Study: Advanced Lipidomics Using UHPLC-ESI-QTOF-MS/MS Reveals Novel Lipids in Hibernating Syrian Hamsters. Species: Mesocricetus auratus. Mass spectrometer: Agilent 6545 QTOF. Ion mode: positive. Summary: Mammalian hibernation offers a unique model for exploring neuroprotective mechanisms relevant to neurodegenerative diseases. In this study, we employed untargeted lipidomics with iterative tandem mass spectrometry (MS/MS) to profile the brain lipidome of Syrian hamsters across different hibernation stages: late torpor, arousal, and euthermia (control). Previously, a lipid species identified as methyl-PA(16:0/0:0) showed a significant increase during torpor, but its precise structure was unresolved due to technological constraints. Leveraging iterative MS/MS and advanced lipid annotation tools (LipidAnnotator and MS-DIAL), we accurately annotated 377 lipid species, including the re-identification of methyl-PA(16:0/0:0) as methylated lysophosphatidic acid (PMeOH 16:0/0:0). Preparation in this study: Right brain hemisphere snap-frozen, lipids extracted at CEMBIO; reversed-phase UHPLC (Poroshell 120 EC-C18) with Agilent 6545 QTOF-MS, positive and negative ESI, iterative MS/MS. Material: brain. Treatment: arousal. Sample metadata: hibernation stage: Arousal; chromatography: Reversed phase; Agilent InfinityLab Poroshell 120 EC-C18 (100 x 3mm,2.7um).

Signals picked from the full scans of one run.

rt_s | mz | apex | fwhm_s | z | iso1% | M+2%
719 | 704.667 | 7.3e4 | 4 | 1 | 46 | 10
719 | 860.730 | 6.2e4 | 4 | 1 | 49 | 15
719 | 1275.387 | 2.8e4 | 3 | 1 | 113 | -
719 | 874.703 | 2.4e4 | 5 | 1 | 52 | -
719 | 886.745 | 2.0e4 | 4 | 1 | 53 | -
719 | 840.691 | 1.6e4 | 4 | 1 | 54 | -
719 | 640.622 | 1.4e4 | 4 | 1 | 40 | -
719 | 898.745 | 9.2e3 | 3 | - | - | -
719 | 906.661 | 8.5e3 | 4 | 1 | 58 | -
719 | 1444.400 | 6.9e3 | 4 | - | - | -
719 | 767.601 | 6.8e3 | 5 | - | - | -
719 | 774.601 | 6.5e3 | 4 | 1 | 50 | -
719 | 762.644 | 4.8e3 | 3 | - | - | -
719 | 666.638 | 4.7e3 | 7 | - | - | -
720 | 836.661 | 2.4e5 | 4 | 1 | 44 | 11
720 | 796.667 | 7.2e4 | 4 | 1 | 51 | 13
720 | 842.663 | 4.6e4 | 5 | 1 | 45 | 13
720 | 872.731 | 4.5e4 | 4 | 1 | 49 | -
720 | 862.675 | 3.2e4 | 4 | 1 | 49 | -
720 | 1484.428 | 1.7e4 | 4 | 1 | 134 | 100
720 | 900.716 | 1.2e4 | 4 | 1 | 59 | 21
720 | 1483.426 | 1.1e4 | 4 | - | - | -
720 | 822.681 | 1.1e4 | 4 | - | - | -
720 | 800.616 | 8.6e3 | 4 | 1 | 55 | -
720 | 918.663 | 7.0e3 | 4 | 1 | 58 | -
720 | 770.610 | 6.1e3 | 4 | - | - | -
720 | 793.616 | 5.8e3 | 4 | - | - | -
720 | 550.628 | 4.8e3 | 24 | 1 | 41 | -
721 | 721.508 | 2.8e5 | 22 | 1 | 43 | 8
721 | 808.622 | 8.3e3 | 6 | 1 | 53 | -
722 | 834.680 | 7.4e4 | 4 | 1 | 48 | -
722 | 812.697 | 4.1e4 | 4 | - | - | -
722 | 870.750 | 2.6e4 | 4 | 1 | 47 | -
722 | 808.664 | 2.0e4 | 5 | 1 | 52 | -
722 | 786.681 | 1.3e4 | 3 | 1 | 47 | -
722 | 156.138 | 7.6e3 | 408 | - | - | -
722 | 844.733 | 7.0e3 | 6 | - | - | -
723 | 663.454 | 8.9e4 | 23 | 1 | 41 | 9
723 | 846.679 | 1.0e4 | 4 | 1 | 57 | -
723 | 1558.446 | 9.8e3 | 3 | 1 | 122 | 101
